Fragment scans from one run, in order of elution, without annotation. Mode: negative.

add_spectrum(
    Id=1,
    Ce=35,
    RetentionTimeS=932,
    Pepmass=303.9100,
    Mz=np.array([148.992,153.085,185.995,186.861,188.003,203.132,204.027,226.236,232.135,236.002,242.102,245.089,246.099,256.942,260.112,267.149,268.064,285.773]),
    rel=np.array([1,2,100,1,65,1,1,2,1,3,2,17,8,1,6,19,7,3])
)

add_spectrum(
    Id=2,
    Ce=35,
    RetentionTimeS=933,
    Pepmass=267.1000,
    Mz=np.array([92.889,128.010,146.952,148.932,149.896,150.907,198.949,208.855,221.241,223.068,231.073,249.152]),
    rel=np.array([5,7,2,3,1,7,3,45,3,22,5,100])
)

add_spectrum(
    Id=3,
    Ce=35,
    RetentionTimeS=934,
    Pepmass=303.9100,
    Mz=np.array([94.855,152.150,185.991,187.932,191.157,216.044,241.919,243.997,245.282,246.079,248.067,257.260,258.143,259.924,267.105,268.077,282.921,286.138]),
    rel=np.array([4,3,100,47,2,1,3,5,13,6,1,4,3,6,21,9,1,4])
)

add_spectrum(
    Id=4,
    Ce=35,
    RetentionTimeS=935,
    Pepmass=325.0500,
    Mz=np.array([175.988,198.992,206.795,207.996,208.845,212.842,235.211,265.133,267.097,281.093,289.152,307.095]),
    rel=np.array([1,1,1,3,5,6,2,3,100,1,5,1])
)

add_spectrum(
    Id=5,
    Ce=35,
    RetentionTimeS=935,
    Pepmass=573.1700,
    Mz=np.array([266.878,322.913,362.030,364.011,421.809,440.730,441.783,455.158,457.065,458.066,504.711,512.915,516.032,526.877,535.199,536.529,537.223,555.525]),
    rel=np.array([3,3,3,12,4,4,3,6,10,8,23,3,4,33,5,4,100,3])
)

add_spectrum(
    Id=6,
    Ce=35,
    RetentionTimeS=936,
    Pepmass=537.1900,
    Mz=np.array([267.018,268.866,326.926,345.049,376.153,418.111,419.322,420.039,421.096,421.969,424.968,436.243,477.395,478.843,479.894,490.834,499.132,500.824]),
    rel=np.array([2,2,1,1,2,4,2,3,2,4,2,100,2,2,1,6,2,4])
)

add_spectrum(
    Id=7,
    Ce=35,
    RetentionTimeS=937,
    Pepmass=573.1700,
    Mz=np.array([266.756,328.879,361.845,364.040,440.828,444.238,446.873,447.919,454.696,455.847,457.029,457.905,504.773,514.790,515.919,526.994,535.167,537.083]),
    rel=np.array([3,4,3,5,8,3,6,5,7,3,7,4,26,7,8,18,6,100])
)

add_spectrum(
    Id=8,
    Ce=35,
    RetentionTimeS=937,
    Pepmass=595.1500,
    Mz=np.array([398.217,434.100,444.901,475.008,477.071,477.932,481.210,494.112,505.234,520.555,526.363,535.912,536.697,537.664,548.956,558.754,559.488,576.935]),
    rel=np.array([25,22,5,8,5,4,5,100,10,4,4,6,5,8,14,24,5,5])
)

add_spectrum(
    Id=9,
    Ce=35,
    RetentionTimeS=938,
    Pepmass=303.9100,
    Mz=np.array([128.094,149.026,186.011,188.009,188.925,210.980,236.105,241.196,244.990,256.999,258.081,260.221,265.953,267.099,267.976,283.267,284.965,285.965]),
    rel=np.array([3,2,100,51,1,2,5,3,18,5,2,4,5,24,17,2,4,4])
)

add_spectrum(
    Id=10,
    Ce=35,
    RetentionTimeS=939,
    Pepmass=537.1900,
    Mz=np.array([334.258,345.041,376.337,418.280,419.031,419.922,421.703,425.119,436.237,446.954,468.782,491.051,500.986]),
    rel=np.array([2,2,2,2,2,2,4,1,100,2,2,3,6])
)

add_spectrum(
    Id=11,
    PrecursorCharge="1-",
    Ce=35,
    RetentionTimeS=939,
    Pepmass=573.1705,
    Mz=np.array([210.964,266.764,282.987,362.107,455.203,456.968,457.883,497.250,504.709,513.035,515.002,526.721,527.331,534.970,536.585,537.236,554.928,555.671]),
    rel=np.array([3,4,4,3,8,7,5,4,29,8,10,18,5,3,5,100,5,3])
)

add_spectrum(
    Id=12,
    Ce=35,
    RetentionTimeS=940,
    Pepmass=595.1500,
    Mz=np.array([266.871,398.196,433.963,436.184,464.010,464.993,475.114,477.133,478.131,479.149,494.070,505.007,526.873,537.114,549.087,557.147,558.985,559.753]),
    rel=np.array([5,24,9,4,5,5,3,4,5,3,100,6,11,23,4,6,25,8])
)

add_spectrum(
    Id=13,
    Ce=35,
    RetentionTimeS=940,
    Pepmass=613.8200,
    Mz=np.array([267.080,269.112,330.093,364.079,483.857,486.750,496.860,497.831,498.915,531.362,538.348,544.851,545.928,554.968,567.453,568.144,576.907,578.172]),
    rel=np.array([18,26,21,18,24,23,42,41,19,18,19,45,32,33,100,34,99,72])
)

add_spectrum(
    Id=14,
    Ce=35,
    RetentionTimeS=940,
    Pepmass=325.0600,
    Mz=np.array([206.917,207.952,208.893,212.948,218.096,251.024,257.021,267.133,279.024,281.223,289.025,307.181]),
    rel=np.array([2,3,5,3,2,1,3,100,1,1,3,2])
)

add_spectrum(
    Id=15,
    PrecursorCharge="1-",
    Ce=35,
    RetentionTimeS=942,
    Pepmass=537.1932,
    Mz=np.array([220.037,376.110,406.034,418.261,420.944,422.024,425.110,436.276,447.908,464.337,477.314,478.924,479.975,490.984,499.139,500.985]),
    rel=np.array([1,5,1,4,2,3,1,100,1,1,1,3,1,4,2,5])
)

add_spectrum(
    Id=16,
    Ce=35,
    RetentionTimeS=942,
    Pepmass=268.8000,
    Mz=np.array([94.887,99.912,116.863,118.008,128.052,150.870,152.836,201.070,207.221,208.893,210.796,222.032,224.130,225.032,233.007,249.097,250.075,251.199]),
    rel=np.array([5,1,34,2,1,9,22,28,1,20,100,2,15,5,5,1,35,2])
)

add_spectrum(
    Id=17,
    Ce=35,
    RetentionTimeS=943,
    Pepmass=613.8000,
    Mz=np.array([270.854,384.164,401.366,441.755,464.254,472.005,483.200,487.719,494.983,495.823,497.138,539.454,545.682,554.881,566.949,568.027,577.162,578.155]),
    rel=np.array([7,10,9,7,10,9,14,8,28,23,13,36,19,8,60,39,34,100])
)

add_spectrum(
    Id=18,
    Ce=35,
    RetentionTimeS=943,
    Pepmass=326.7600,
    Mz=np.array([146.945,196.971,199.001,201.020,210.962,214.064,214.823,258.000,258.972,267.048,268.267,268.908,281.088,282.137,289.280,290.153,291.142,308.286]),
    rel=np.array([4,14,4,19,11,3,4,4,6,100,64,57,8,7,5,33,10,6])
)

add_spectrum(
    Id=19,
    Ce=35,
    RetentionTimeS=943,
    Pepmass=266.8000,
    Mz=np.array([92.931,128.026,148.920,150.189,150.954,198.880,203.135,208.801,220.837,223.195,231.109,249.091]),
    rel=np.array([2,6,1,3,5,5,1,29,2,30,4,100])
)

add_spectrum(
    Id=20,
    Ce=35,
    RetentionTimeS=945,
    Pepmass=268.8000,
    Mz=np.array([116.992,117.913,128.050,150.848,152.843,201.015,203.891,207.199,208.060,208.851,210.853,221.990,224.040,225.068,231.061,233.124,250.103,251.159]),
    rel=np.array([50,5,3,13,15,21,2,2,3,19,100,3,16,9,2,3,45,5])
)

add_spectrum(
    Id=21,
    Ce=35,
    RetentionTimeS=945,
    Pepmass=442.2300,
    Mz=np.array([209.156,231.021,242.155,248.182,266.039,267.161,268.728,272.901,296.248,324.956,326.688,384.095,385.087,398.122,404.245,405.991,412.451,424.442]),
    rel=np.array([33,17,14,22,9,19,20,10,32,34,100,23,11,10,11,50,18,13])
)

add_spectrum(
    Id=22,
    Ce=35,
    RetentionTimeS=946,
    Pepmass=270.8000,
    Mz=np.array([117.007,118.944,150.820,159.092,166.898,186.058,197.011,202.895,208.202,210.139,210.837,212.868,225.061,226.041,227.048,235.094,251.050,253.018]),
    rel=np.array([12,3,7,5,6,3,32,24,3,9,80,100,3,7,5,27,2,14])
)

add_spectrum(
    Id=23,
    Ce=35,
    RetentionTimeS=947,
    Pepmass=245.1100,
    Mz=np.array([116.035,116.902,127.934,152.940,172.973,176.978,184.973,187.026,198.928,200.973,203.085,209.145,227.149,228.063]),
    rel=np.array([1,1,100,17,17,2,3,4,3,4,2,8,32,1])
)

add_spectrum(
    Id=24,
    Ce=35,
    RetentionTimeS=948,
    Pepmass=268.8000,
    Mz=np.array([92.906,94.943,116.946,128.968,150.865,152.813,153.902,194.950,201.059,207.117,208.778,210.220,210.835,222.074,224.099,225.096,250.205,251.086]),
    rel=np.array([4,4,75,5,15,16,3,3,15,3,23,11,100,3,15,10,48,5])
)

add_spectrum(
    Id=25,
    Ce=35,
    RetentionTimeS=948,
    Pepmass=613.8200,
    Mz=np.array([230.073,485.407,486.239,495.053,497.596,499.002,539.180,539.886,545.180,545.917,555.612,556.409,566.948,568.008,575.080,576.963,578.113,585.900]),
    rel=np.array([11,10,14,11,25,11,10,19,16,12,34,16,32,49,24,58,100,17])
)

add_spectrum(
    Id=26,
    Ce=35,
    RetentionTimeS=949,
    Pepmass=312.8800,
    Mz=np.array([92.888,117.015,185.907,196.909,199.911,201.087,207.134,222.085,223.091,245.038,253.051,254.958,266.989,269.156,274.926,294.114,295.022,296.136]),
    rel=np.array([25,7,6,14,13,75,12,100,12,57,18,84,17,10,7,10,20,8])
)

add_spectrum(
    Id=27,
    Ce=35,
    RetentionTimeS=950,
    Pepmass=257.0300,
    Mz=np.array([94.908,98.933,116.952,128.049,138.946,157.004,188.958,196.934,199.001,212.177,213.165,221.103,239.007]),
    rel=np.array([18,2,100,2,9,1,2,39,42,3,2,2,8])
)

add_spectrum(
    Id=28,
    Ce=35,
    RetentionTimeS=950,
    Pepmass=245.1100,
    Mz=np.array([116.105,128.015,152.898,170.957,172.986,176.976,185.020,186.936,199.147,199.935,200.992,203.167,209.104,227.101]),
    rel=np.array([2,100,18,2,14,1,2,2,3,1,2,1,8,30])
)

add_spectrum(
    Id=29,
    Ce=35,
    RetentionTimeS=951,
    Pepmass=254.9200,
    Mz=np.array([196.915,237.074]),
    rel=np.array([100,1])
)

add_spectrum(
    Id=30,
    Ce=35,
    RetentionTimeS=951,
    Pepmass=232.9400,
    Mz=np.array([116.890,153.083,164.906,173.036,174.988,189.062,196.993,214.910]),
    rel=np.array([6,1,1,2,18,3,100,1])
)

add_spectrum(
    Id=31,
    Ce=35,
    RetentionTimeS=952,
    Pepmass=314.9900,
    Mz=np.array([92.863,146.148,174.855,196.986,203.077,207.124,240.163,251.207,255.046,257.086,279.070,285.180,297.273]),
    rel=np.array([3,2,5,23,3,1,1,2,5,13,100,1,1])
)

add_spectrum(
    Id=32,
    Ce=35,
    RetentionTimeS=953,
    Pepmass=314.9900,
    Mz=np.array([92.865,145.939,174.879,196.905,203.093,251.214,255.035,257.083,270.208,279.006,296.932,299.050]),
    rel=np.array([1,1,4,25,2,2,2,11,1,100,4,1])
)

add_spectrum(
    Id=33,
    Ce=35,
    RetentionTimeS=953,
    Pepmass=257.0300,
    Mz=np.array([94.876,116.895,138.909,157.018,196.916,199.002,212.063,213.109,239.049]),
    rel=np.array([8,100,8,4,31,29,2,2,5])
)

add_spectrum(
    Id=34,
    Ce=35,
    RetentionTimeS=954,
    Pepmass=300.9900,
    Mz=np.array([139.002,227.160,233.020,243.021,254.917,257.134,275.086,283.021,284.005]),
    rel=np.array([3,1,9,2,5,20,4,100,2])
)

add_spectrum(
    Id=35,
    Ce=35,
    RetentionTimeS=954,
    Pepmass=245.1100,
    Mz=np.array([116.098,127.979,153.003,170.954,172.945,176.826,185.120,186.996,198.912,200.851,203.122,207.142,209.129,227.169]),
    rel=np.array([1,100,15,4,17,4,2,3,6,4,3,1,8,34])
)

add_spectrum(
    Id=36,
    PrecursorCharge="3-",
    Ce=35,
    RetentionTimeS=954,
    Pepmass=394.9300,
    Mz=np.array([186.139,203.002,208.007,226.167,266.986,268.730,277.175,279.172,326.931,336.272,337.076,341.492,349.059,350.990,359.010,377.351]),
    rel=np.array([3,1,1,4,3,3,2,7,8,1,4,1,3,1,100,1])
)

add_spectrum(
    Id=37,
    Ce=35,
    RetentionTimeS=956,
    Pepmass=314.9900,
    Mz=np.array([92.859,116.921,175.027,196.911,255.059,257.084,279.085]),
    rel=np.array([1,1,3,19,4,9,100])
)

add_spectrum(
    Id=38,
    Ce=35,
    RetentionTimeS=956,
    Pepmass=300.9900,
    Mz=np.array([138.961,232.997,254.995,256.989,275.138,283.104,284.055]),
    rel=np.array([5,7,3,21,4,100,3])
)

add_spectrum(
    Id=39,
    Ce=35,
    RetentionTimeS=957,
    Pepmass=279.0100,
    Mz=np.array([116.902,127.964,210.873,218.100,220.866,233.137,234.992,236.090,260.997]),
    rel=np.array([100,7,22,1,2,1,25,2,27])
)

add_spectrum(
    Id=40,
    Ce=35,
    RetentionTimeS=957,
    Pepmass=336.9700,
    Mz=np.array([146.023,185.982,201.254,207.096,208.897,218.967,247.037,268.788,277.312,278.322,279.145,291.169,291.886,293.158,295.134,299.195,300.994,319.131]),
    rel=np.array([3,13,1,2,1,1,2,18,5,7,53,1,2,1,8,13,100,3])
)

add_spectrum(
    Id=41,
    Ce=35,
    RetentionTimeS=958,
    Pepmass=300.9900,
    Mz=np.array([138.929,233.067,243.115,254.945,257.043,259.036,275.036,283.072,284.041]),
    rel=np.array([4,7,2,4,23,2,5,100,2])
)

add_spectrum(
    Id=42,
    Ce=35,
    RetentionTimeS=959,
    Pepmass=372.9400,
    Mz=np.array([203.041,210.852,253.910,254.919,256.079,257.040,260.059,301.118,312.963,315.017,326.877,328.033,329.021,335.157,336.341,337.023,354.050,355.282]),
    rel=np.array([9,1,2,20,1,2,3,18,7,40,9,5,2,4,8,100,7,8])
)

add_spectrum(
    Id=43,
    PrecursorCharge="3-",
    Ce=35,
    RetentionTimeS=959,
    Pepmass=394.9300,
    Mz=np.array([185.932,226.113,242.019,268.853,279.179,325.278,326.756,337.057,359.035,377.216]),
    rel=np.array([2,2,2,2,6,1,2,6,100,2])
)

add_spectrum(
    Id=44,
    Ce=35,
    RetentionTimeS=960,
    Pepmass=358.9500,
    Mz=np.array([167.998,218.193,240.150,301.022,312.181,341.027]),
    rel=np.array([1,2,3,100,1,2])
)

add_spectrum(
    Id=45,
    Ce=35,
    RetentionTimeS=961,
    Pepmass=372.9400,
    Mz=np.array([210.115,254.983,256.925,283.137,299.241,300.351,301.171,305.001,312.899,314.992,327.109,330.939,335.215,336.937,354.024,355.132]),
    rel=np.array([2,14,3,4,2,3,11,5,11,27,3,3,4,100,2,2])
)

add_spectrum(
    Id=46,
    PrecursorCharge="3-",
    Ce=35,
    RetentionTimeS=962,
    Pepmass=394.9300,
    Mz=np.array([268.715,279.075,327.113,336.698,337.299,351.009,358.953,377.184]),
    rel=np.array([2,2,2,3,5,1,100,1])
)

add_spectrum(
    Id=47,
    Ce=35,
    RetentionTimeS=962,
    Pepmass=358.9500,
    Mz=np.array([218.059,240.099,299.125,301.024]),
    rel=np.array([1,2,1,100])
)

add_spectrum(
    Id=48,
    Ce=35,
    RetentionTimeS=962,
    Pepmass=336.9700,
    Mz=np.array([128.012,146.038,185.923,200.991,207.083,236.980,268.819,276.304,277.236,279.103,291.056,293.118,295.184,299.038,301.041,307.112,319.092,320.270]),
    rel=np.array([3,4,7,6,2,1,14,2,6,82,4,1,13,15,100,4,4,4])
)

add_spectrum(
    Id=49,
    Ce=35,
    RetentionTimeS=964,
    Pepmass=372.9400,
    Mz=np.array([177.050,210.108,255.028,257.085,260.971,283.155,285.054,301.109,309.064,312.990,315.043,327.012,329.161,329.947,335.093,336.855,354.299,355.156]),
    rel=np.array([2,2,11,5,2,2,1,13,2,2,32,2,2,1,7,100,6,5])
)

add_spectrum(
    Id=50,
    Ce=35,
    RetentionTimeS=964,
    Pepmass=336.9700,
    Mz=np.array([145.918,162.015,185.967,247.157,257.123,268.123,268.973,277.252,279.123,291.024,293.277,295.342,299.197,301.096,307.236,319.150]),
    rel=np.array([3,1,2,1,2,5,8,4,59,4,2,4,4,100,1,5])
)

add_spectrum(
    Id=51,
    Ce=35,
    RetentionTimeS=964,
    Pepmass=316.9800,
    Mz=np.array([116.931,139.049,176.901,181.125,185.028,196.948,198.945,227.099,248.832,256.976,259.108,272.920,279.067,280.204,280.967,287.041,299.031,300.120]),
    rel=np.array([3,9,4,2,1,2,27,1,9,14,3,11,100,1,3,2,46,2])
)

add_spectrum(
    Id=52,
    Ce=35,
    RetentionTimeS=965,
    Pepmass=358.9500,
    Mz=np.array([218.157,240.158,301.029,311.817]),
    rel=np.array([1,3,100,1])
)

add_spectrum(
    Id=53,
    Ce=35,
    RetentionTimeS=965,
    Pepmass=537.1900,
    Mz=np.array([220.153,334.277,344.871,376.219,418.046,419.089,420.999,421.978,436.168,436.895,463.130,469.050,477.038,478.377,479.130,499.092,500.906,519.101]),
    rel=np.array([2,2,2,3,4,7,2,3,100,2,8,2,3,3,4,9,11,2])
)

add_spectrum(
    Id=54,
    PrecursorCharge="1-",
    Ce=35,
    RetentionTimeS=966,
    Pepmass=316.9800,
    Mz=np.array([117.038,138.883,146.942,154.199,177.016,198.937,248.974,257.006,258.726,270.991,272.969,279.023,281.095,287.074,299.001,300.034]),
    rel=np.array([2,5,1,1,3,25,8,8,3,1,6,100,8,2,37,3])
)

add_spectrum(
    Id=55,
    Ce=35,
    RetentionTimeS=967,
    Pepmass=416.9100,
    Mz=np.array([204.019,216.932,226.122,267.907,299.219,304.755,312.092,327.358,347.984,349.211,357.163,358.330,359.198,370.305,379.296,381.252,387.072,397.026]),
    rel=np.array([21,19,31,22,67,30,18,24,79,48,51,39,100,25,59,64,37,20])
)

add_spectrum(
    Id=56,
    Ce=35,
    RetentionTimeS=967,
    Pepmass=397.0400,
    Mz=np.array([257.043,267.182,270.934,279.060,328.965,337.043,339.108,341.134,351.123,352.142,359.000,360.966]),
    rel=np.array([6,1,2,100,2,3,3,1,2,1,62,59])
)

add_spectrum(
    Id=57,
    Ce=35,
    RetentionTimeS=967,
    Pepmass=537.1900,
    Mz=np.array([258.974,300.983,376.253,418.351,419.067,421.024,436.147,463.138,464.067,468.793,477.115,478.324,479.057,479.981,491.047,498.878,501.051,519.152]),
    rel=np.array([2,1,2,4,4,5,100,9,3,3,5,2,8,2,1,12,13,4])
)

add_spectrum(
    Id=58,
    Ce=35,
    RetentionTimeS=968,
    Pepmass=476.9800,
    Mz=np.array([137.993,152.892,185.933,307.318,342.153,348.010,359.033,360.911,402.068,402.744,417.027,419.058,430.251,431.317,439.347,440.239,441.166,459.156]),
    rel=np.array([4,3,4,3,3,8,53,14,5,3,7,30,3,3,10,13,100,7])
)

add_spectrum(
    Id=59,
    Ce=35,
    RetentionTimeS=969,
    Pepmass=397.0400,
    Mz=np.array([247.007,257.104,270.908,279.088,295.324,311.042,337.019,339.066,351.130,359.071,361.070,378.460,379.159]),
    rel=np.array([1,7,1,100,1,1,2,4,1,58,68,2,1])
)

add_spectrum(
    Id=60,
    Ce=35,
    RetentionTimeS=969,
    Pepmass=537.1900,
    Mz=np.array([212.823,301.032,316.114,376.139,418.079,418.916,421.056,421.862,436.141,463.073,469.001,477.280,478.892,480.107,491.072,499.033,500.987,519.079]),
    rel=np.array([2,2,3,5,5,7,3,2,100,8,3,4,6,2,2,10,15,2])
)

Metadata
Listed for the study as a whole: food metagenome, blank sample
Acquired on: LTQ-FT (Thermo Fisher Scientific)
This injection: food: Cheese (Parmesan); organism: food metagenome
Dataset: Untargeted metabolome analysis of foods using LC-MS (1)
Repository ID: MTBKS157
